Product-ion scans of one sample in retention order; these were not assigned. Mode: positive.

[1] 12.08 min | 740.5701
[105.0743,4]; [119.0925,5]; [133.1090,5]; [184.0848,16]; [203.1915,10]; [239.2516,6]; [313.2935,53]; [314.2970,12]; [330.2994,6]; [361.2975,4]
[367.3052,4]; [599.5419,100]; [600.5450,42]; [601.5479,8]; [603.5734,4]

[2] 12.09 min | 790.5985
[184.0850,100]; [185.0872,7]; [605.5878,13]; [606.5915,5]; [649.5594,15]; [650.5622,9]

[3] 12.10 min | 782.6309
[125.0086,10]; [184.0899,100]; [185.0899,34]; [186.0910,4]; [782.6294,28]

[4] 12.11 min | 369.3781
[91.0595,7]; [93.0758,5]; [95.0906,12]; [105.0769,21]; [107.0932,18]; [109.1085,23]; [119.0930,27]; [121.1088,13]; [123.1241,13]; [131.0940,6]
[133.1101,29]; [134.1158,6]; [135.1258,29]; [137.1414,10]; [145.1114,11]; [147.1266,100]; [148.1291,13]; [149.1425,22]; [159.1269,11]; [161.1431,72]
[162.1479,6]; [163.1585,10]; [173.1441,6]; [175.1601,31]; [179.1922,5]; [187.1617,11]; [189.1759,9]; [201.1760,10]; [203.1937,10]; [215.1945,16]
[216.2004,6]; [217.2092,9]; [229.2102,10]; [243.2280,9]; [287.2933,7]; [369.3775,38]

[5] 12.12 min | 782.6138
[125.0059,15]; [184.0864,100]; [185.0860,50]; [186.0866,6]; [496.3638,3]; [782.6113,29]

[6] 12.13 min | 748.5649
[105.0758,3]; [107.0895,3]; [109.1056,4]; [119.0896,4]; [121.1064,6]; [131.0910,6]; [133.1068,7]; [135.1227,8]; [143.0895,3]; [145.1058,4]
[157.1075,3]; [159.1237,4]; [184.0824,100]; [185.0845,9]; [186.0848,4]; [187.1559,3]; [265.2655,8]; [266.2970,12]; [267.2833,4]; [279.2818,11]
[308.3062,4]; [339.3023,5]; [359.2770,5]; [361.2888,6]; [364.2788,21]; [365.2809,5]; [385.2928,100]; [386.2964,26]; [387.2969,4]; [438.3196,3]
[604.5686,3]; [605.5792,53]; [606.5812,24]; [607.5370,7]; [607.5865,6]; [746.6432,6]

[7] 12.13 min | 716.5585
[95.0913,4]; [121.1074,3]; [123.1210,5]; [137.1389,4]; [149.1406,4]; [163.1527,3]; [184.0815,16]; [239.2495,7]; [263.2490,9]; [306.2957,4]
[313.2901,6]; [337.2921,5]; [339.3047,5]; [575.5305,100]; [576.5339,33]; [577.5402,10]; [578.5458,5]

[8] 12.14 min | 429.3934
[107.0869,4]; [109.1037,6]; [135.0887,5]; [137.1012,10]; [139.0806,4]; [149.1023,12]; [159.1268,4]; [161.1032,4]; [163.1189,18]; [165.0984,100]
[166.1008,7]; [175.1190,9]; [177.0988,27]; [177.1320,5]; [177.1718,3]; [178.1010,4]; [179.1135,3]; [187.1245,4]; [188.1275,4]; [189.1372,3]
[190.1086,3]; [191.1155,20]; [192.1227,7]; [201.1354,4]; [203.1499,6]; [204.1207,5]; [205.1305,13]; [215.1492,4]; [219.1500,9]; [233.1674,10]
[247.1803,4]; [261.1946,4]; [275.2110,4]; [289.2274,5]; [303.2432,3]; [429.3924,12]

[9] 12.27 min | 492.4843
[141.0557,5]; [176.0258,5]; [177.1723,4]; [181.0831,4]; [183.1756,3]; [219.2161,4]; [224.2389,13]; [225.2466,11]; [228.2366,4]; [236.2404,100]
[237.2446,25]; [250.8840,3]; [252.2692,12]; [252.3155,4]; [254.2514,17]; [255.2495,8]; [255.2685,4]; [264.2716,44]; [265.2739,16]; [282.2801,5]
[283.2831,4]; [347.9521,4]; [433.2572,3]; [474.4644,3]

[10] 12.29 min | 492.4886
[94.0523,3]; [96.0827,4]; [135.1185,3]; [137.0484,5]; [149.1348,4]; [155.0129,5]; [156.1708,3]; [166.0195,5]; [193.2057,3]; [208.2134,4]
[214.9532,4]; [215.1485,3]; [224.2420,11]; [225.2687,4]; [228.2411,4]; [236.2424,100]; [237.2455,27]; [238.8454,4]; [243.8171,4]; [250.2563,3]
[252.2731,12]; [253.2803,6]; [254.2536,16]; [254.2944,4]; [255.2563,6]; [264.2743,38]; [265.2747,18]; [266.2686,3]; [267.8929,3]; [282.2828,10]
[283.2876,5]; [305.8883,5]; [323.9083,4]; [337.1894,4]; [419.9129,5]; [490.8172,4]

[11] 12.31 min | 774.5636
[121.1026,4]; [131.0882,4]; [133.1031,4]; [135.1183,4]; [161.1358,3]; [184.0776,100]; [185.0792,8]; [292.3066,5]; [354.2868,3]; [385.2838,56]
[386.2858,18]; [387.2941,4]; [390.2861,16]; [631.5815,12]; [632.5848,7]; [633.5437,5]; [634.5377,4]; [772.6368,5]

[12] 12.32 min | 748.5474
[95.0876,4]; [121.1039,4]; [125.0010,3]; [131.0872,4]; [184.0780,100]; [185.0803,8]; [265.2595,5]; [267.2757,3]; [279.2762,8]; [308.3041,3]
[339.2988,6]; [361.2811,5]; [364.2702,7]; [385.2841,29]; [386.2869,8]; [387.2976,8]; [604.5507,4]; [605.5659,57]; [606.5699,34]; [607.5197,4]
[607.5721,6]; [609.5413,7]; [746.6265,4]

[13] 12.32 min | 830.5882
[125.0041,6]; [146.9859,33]; [164.9985,3]; [184.0779,100]; [339.2957,4]; [489.2528,5]; [625.5389,11]; [626.5370,5]; [647.5168,47]; [647.6168,3]
[648.5216,22]; [771.5110,21]; [772.5172,10]; [773.5211,3]; [830.5864,27]

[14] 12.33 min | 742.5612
[95.0884,4]; [107.0870,3]; [109.1045,4]; [121.1046,4]; [123.1208,4]; [133.1030,3]; [137.1365,4]; [146.9849,6]; [149.1350,4]; [184.0782,39]
[263.2469,5]; [265.2590,13]; [306.2877,4]; [313.2854,4]; [337.2814,5]; [339.2998,6]; [599.5173,5]; [600.5222,4]; [601.5370,100]; [602.5405,39]
[603.5474,21]; [604.5532,5]; [605.5673,25]; [742.5590,5]

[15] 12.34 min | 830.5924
[125.0017,5]; [146.9851,25]; [164.9978,3]; [184.0781,100]; [185.0793,4]; [339.2994,4]; [489.2475,5]; [625.5346,7]; [626.5416,5]; [647.5206,41]
[648.5239,14]; [771.5167,19]; [772.5154,9]; [773.5198,7]; [830.5896,34]

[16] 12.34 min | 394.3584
[94.0645,3]; [116.9935,3]; [117.0752,3]; [134.0997,19]; [135.1040,3]; [149.0288,3]; [158.9992,2]; [177.0265,2]; [185.0178,2]; [188.9999,2]
[190.1686,2]; [190.9369,2]; [199.0110,2]; [200.9957,2]; [207.8822,2]; [219.0278,2]; [220.9767,3]; [231.0321,2]; [231.9485,2]; [251.1645,2]
[268.1844,2]; [277.3038,3]; [281.2205,2]; [282.2246,2]; [283.2342,2]; [303.7387,2]; [307.1364,2]; [312.3280,2]; [322.2612,4]; [323.2669,8]
[323.3157,3]; [323.3920,2]; [357.3224,3]; [379.4256,2]; [392.3955,3]; [394.3574,100]

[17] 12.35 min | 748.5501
[95.0889,4]; [125.0026,3]; [135.1198,3]; [184.0784,100]; [185.0816,9]; [266.2922,4]; [267.2745,3]; [279.2757,7]; [308.3021,4]; [339.2986,3]
[341.3173,3]; [361.2841,10]; [364.2716,9]; [385.2846,23]; [386.2904,5]; [387.3012,15]; [605.5680,50]; [606.5703,28]; [607.5731,5]; [609.5416,5]
[746.6245,5]

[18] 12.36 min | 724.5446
[91.0546,3]; [105.0719,4]; [117.0723,3]; [119.0873,5]; [121.1023,6]; [125.0023,3]; [129.0567,5]; [131.0879,5]; [133.1042,8]; [135.1193,4]
[147.1205,4]; [157.1041,4]; [161.1356,4]; [171.1194,4]; [184.0770,95]; [185.0800,16]; [186.0814,4]; [203.1832,12]; [266.2891,11]; [269.2318,5]
[279.2733,13]; [330.2872,5]; [361.2819,100]; [362.2850,22]; [364.2686,26]; [365.2730,4]; [438.3089,4]; [583.5203,10]; [584.5222,4]

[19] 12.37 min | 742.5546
[109.1034,5]; [121.1016,4]; [123.1194,4]; [135.1201,5]; [137.1340,3]; [146.9829,6]; [149.1332,4]; [163.1499,4]; [184.0772,45]; [247.2476,3]
[263.2424,4]; [265.2577,7]; [306.2838,6]; [308.3008,4]; [313.2780,4]; [332.3037,3]; [339.2964,4]; [599.5142,4]; [601.5325,100]; [602.5356,55]
[603.5422,16]; [604.5502,5]; [605.5645,26]

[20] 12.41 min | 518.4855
[184.0666,3]; [250.2495,13]; [256.2625,5]; [262.2482,100]; [263.2506,20]; [264.2581,4]; [280.2592,14]

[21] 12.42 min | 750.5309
[95.0821,7]; [107.0815,7]; [119.0810,7]; [121.0979,7]; [131.0830,6]; [133.0988,14]; [135.1132,8]; [145.0976,6]; [147.1147,7]; [149.1310,6]
[171.1124,7]; [173.1295,6]; [184.0699,73]; [185.0728,16]; [266.2789,10]; [279.2624,21]; [280.2669,6]; [294.3095,6]; [307.2921,11]; [361.2674,66]
[362.2721,17]; [364.2545,32]; [365.2540,9]; [385.2666,19]; [386.2708,9]; [387.2823,100]; [388.2864,41]; [389.2913,9]; [390.2697,8]; [392.2841,7]
[605.5377,8]; [606.5421,26]; [607.5452,9]; [609.5146,12]; [610.5152,6]; [611.5268,6]

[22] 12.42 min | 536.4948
[250.2482,11]; [262.2487,100]; [263.2520,20]; [264.2607,5]; [280.2595,14]; [281.2609,4]

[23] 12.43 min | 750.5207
[105.0675,4]; [107.0816,5]; [109.0978,4]; [119.0809,9]; [121.0964,6]; [123.1128,4]; [131.0809,4]; [133.0960,4]; [135.1115,5]; [147.1128,5]
[149.1266,4]; [157.0945,5]; [159.1109,6]; [161.1264,4]; [173.1259,4]; [184.0670,47]; [185.0694,9]; [203.1726,6]; [266.2763,8]; [279.2596,11]
[307.2869,5]; [361.2618,40]; [362.2654,12]; [364.2505,19]; [365.2546,4]; [385.2597,8]; [387.2774,100]; [388.2790,26]; [389.2852,5]; [390.2649,11]
[392.2780,6]; [606.5339,12]; [607.5388,5]; [609.5053,11]; [610.5099,6]; [611.5189,4]

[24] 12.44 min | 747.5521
[184.0673,100]; [185.0715,6]; [279.2593,4]; [361.2617,8]; [364.2493,8]; [385.2621,4]; [387.2773,35]; [388.2800,6]; [603.5120,4]; [605.5309,22]
[606.5342,10]; [609.5060,4]

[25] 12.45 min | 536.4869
[236.2289,5]; [250.2441,15]; [251.2499,5]; [256.2550,3]; [262.2448,100]; [263.2463,24]; [264.2591,26]; [265.2612,6]; [280.2535,17]; [281.2592,6]
[282.2709,4]; [518.4796,4]; [519.4808,3]

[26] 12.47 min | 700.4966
[97.0606,5]; [105.0632,5]; [109.0963,10]; [111.1132,6]; [121.1144,6]; [123.1126,7]; [137.1323,5]; [151.1048,5]; [161.1256,6]; [163.1384,5]
[175.1381,15]; [177.1616,9]; [184.0667,18]; [184.0938,7]; [253.7611,5]; [263.2256,10]; [266.2715,12]; [279.2537,16]; [306.2643,15]; [311.2430,20]
[313.2585,27]; [314.2576,8]; [337.2576,100]; [338.2620,45]; [339.2749,56]; [340.2799,11]; [364.2448,34]; [364.3302,5]; [365.2473,12]; [390.2532,9]
[438.2745,6]; [462.2834,6]; [559.4860,13]; [560.4875,6]; [561.4951,9]; [563.4998,7]

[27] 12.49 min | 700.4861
[95.0788,10]; [107.0826,3]; [109.0932,5]; [111.0710,3]; [121.0950,4]; [123.1083,4]; [133.0939,4]; [135.1095,4]; [137.1224,4]; [147.1040,3]
[149.1228,5]; [155.1339,4]; [184.0628,12]; [263.2172,8]; [264.2253,6]; [266.2651,13]; [267.2658,6]; [279.2512,19]; [280.2538,4]; [282.2623,5]
[297.2616,4]; [311.2405,6]; [312.2343,3]; [313.2537,23]; [314.2556,4]; [337.2537,100]; [338.2558,20]; [339.2661,32]; [364.2369,22]; [365.2448,5]
[388.2406,5]; [438.2678,6]; [559.4690,16]

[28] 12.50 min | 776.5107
[93.0640,4]; [99.0778,5]; [119.0755,5]; [131.0767,6]; [133.0914,5]; [146.9714,10]; [147.1075,5]; [149.1218,5]; [159.1053,7]; [161.1217,6]
[184.0621,100]; [185.0674,11]; [186.0666,4]; [292.2829,5]; [294.2949,7]; [305.2664,7]; [306.2693,4]; [339.2714,4]; [385.2506,28]; [386.2557,12]
[387.2665,44]; [388.2331,5]; [388.2656,19]; [389.2822,32]; [390.2530,15]; [391.2629,4]; [575.4559,4]; [597.4487,8]; [632.5284,10]; [633.5475,5]
[635.5064,8]; [637.5088,5]; [721.4338,4]; [772.5886,5]; [774.5085,4]; [774.5919,4]

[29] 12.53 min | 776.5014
[95.0802,7]; [119.0771,6]; [123.1078,7]; [133.0916,8]; [135.1057,11]; [137.0841,6]; [145.0908,6]; [146.9705,7]; [161.1253,6]; [163.9954,10]
[184.0592,100]; [185.0628,15]; [186.0665,7]; [292.2752,15]; [339.2629,10]; [354.2542,7]; [385.2458,20]; [386.2487,13]; [387.2613,70]; [388.2645,21]
[389.2729,18]; [390.2465,19]; [390.2786,7]; [392.2593,15]; [444.2474,6]; [464.2773,10]; [481.8937,9]; [508.2554,7]; [575.5343,6]; [597.4415,8]
[632.5204,6]; [632.5775,6]; [633.4840,6]; [633.5260,7]; [638.5088,7]; [721.4304,6]

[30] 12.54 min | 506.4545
[66.0554,8]; [82.1107,7]; [97.0900,7]; [109.0974,7]; [125.1488,8]; [135.1081,7]; [159.0977,6]; [164.0040,6]; [177.1428,6]; [179.1669,10]
[199.7675,5]; [236.2119,5]; [238.2354,10]; [239.2385,6]; [250.2313,100]; [251.2371,41]; [251.2767,6]; [252.2513,8]; [252.8103,6]; [264.2495,9]
[265.2529,9]; [268.1725,14]; [268.2404,28]; [269.2523,14]; [278.2687,5]; [280.2617,7]; [282.2691,7]; [283.2613,5]; [363.2572,6]; [377.0971,6]
[460.0321,9]; [488.4403,5]; [488.4731,7]; [491.5399,5]; [503.2787,6]; [506.4542,8]

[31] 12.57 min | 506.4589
[238.2362,14]; [250.2343,100]; [251.2352,16]; [252.2439,6]; [264.2488,6]; [268.2442,10]; [269.2507,4]; [282.2525,4]; [506.4562,4]

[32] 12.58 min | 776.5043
[105.0612,7]; [107.0955,6]; [109.0924,9]; [117.0614,5]; [119.0776,11]; [125.1224,7]; [129.0573,9]; [133.0918,8]; [135.1070,7]; [149.1200,9]
[155.0014,6]; [161.1183,7]; [184.0595,100]; [185.0640,12]; [186.0629,6]; [201.1515,8]; [203.1747,6]; [287.2515,6]; [292.2815,7]; [305.2581,9]
[306.2655,7]; [361.2520,9]; [385.2450,33]; [387.2615,98]; [388.2653,32]; [389.2783,6]; [390.2478,34]; [391.2497,10]; [392.2585,6]; [464.2852,7]
[632.5238,15]; [633.5317,8]; [635.4980,10]; [636.4984,12]; [637.5113,17]; [773.5239,7]

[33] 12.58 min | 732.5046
[97.0912,3]; [107.0769,8]; [109.0916,3]; [124.9896,4]; [135.1051,5]; [137.1229,3]; [149.1239,5]; [164.1399,4]; [184.0602,100]; [185.0630,8]
[186.0640,5]; [247.2249,3]; [263.2249,5]; [294.2943,3]; [307.2775,5]; [312.2987,3]; [337.2511,4]; [339.2644,34]; [340.2695,8]; [392.2634,9]
[589.4829,13]; [590.4808,6]; [591.4824,4]; [594.5120,4]

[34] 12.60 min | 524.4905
[238.2468,12]; [250.2467,100]; [251.2500,17]; [264.2620,11]; [268.2567,15]; [269.2611,5]

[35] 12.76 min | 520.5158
[136.0229,3]; [152.9323,4]; [163.0629,4]; [184.0742,6]; [226.2136,3]; [236.2424,6]; [245.1174,3]; [248.2363,4]; [250.2529,4]; [252.2709,8]
[253.2735,7]; [257.2712,4]; [262.8328,4]; [264.2719,100]; [265.2739,25]; [266.2785,9]; [268.2650,3]; [280.2803,4]; [282.2834,19]; [282.3341,5]
[283.2913,10]; [284.2881,4]; [399.1261,3]; [399.7896,4]; [412.1694,3]; [417.2660,3]; [434.1262,4]; [448.4482,4]; [473.4855,4]; [502.5052,4]
[518.4155,3]; [520.5214,5]

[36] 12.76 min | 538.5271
[252.2723,12]; [264.2723,100]; [265.2752,19]; [282.2836,18]; [283.2862,5]; [520.5174,3]

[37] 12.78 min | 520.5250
[252.2760,18]; [264.2767,100]; [265.2787,25]; [282.2878,18]; [283.2894,4]; [520.5248,3]

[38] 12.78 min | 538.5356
[252.2760,9]; [264.2774,100]; [265.2802,16]; [282.2878,13]

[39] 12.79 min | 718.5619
[95.0881,4]; [109.1037,4]; [111.1194,5]; [123.1188,4]; [135.1229,3]; [137.1398,4]; [184.0790,46]; [185.0817,4]; [239.2439,9]; [265.2581,17]
[308.3049,6]; [313.2805,4]; [314.2896,5]; [339.2999,10]; [577.5364,100]; [578.5408,40]; [579.5398,10]

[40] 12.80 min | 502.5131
[60.9281,4]; [104.1074,7]; [110.0995,5]; [116.8603,6]; [121.0641,5]; [172.1231,3]; [186.1360,7]; [189.1636,6]; [205.0005,8]; [205.0484,3]
[208.9269,6]; [216.0695,3]; [220.8970,5]; [238.2393,4]; [257.2816,5]; [262.9433,3]; [264.1954,4]; [264.2764,100]; [265.2786,22]; [265.3275,5]
[266.2867,12]; [277.8009,4]; [315.1660,4]; [346.1498,4]; [376.3537,4]; [389.3635,8]; [461.2711,3]; [490.8737,4]; [499.2951,4]; [499.3706,6]
[500.4061,5]

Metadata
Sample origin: Homo sapiens
Acquired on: maXis
Study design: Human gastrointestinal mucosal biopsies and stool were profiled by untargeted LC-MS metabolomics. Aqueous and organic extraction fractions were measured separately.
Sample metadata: method: organic extract, maXis; material: gastrointestinal mucosal biopsy or stool
Project: Human dataset
Tags: Human, Gastrointestinal tract
Accession: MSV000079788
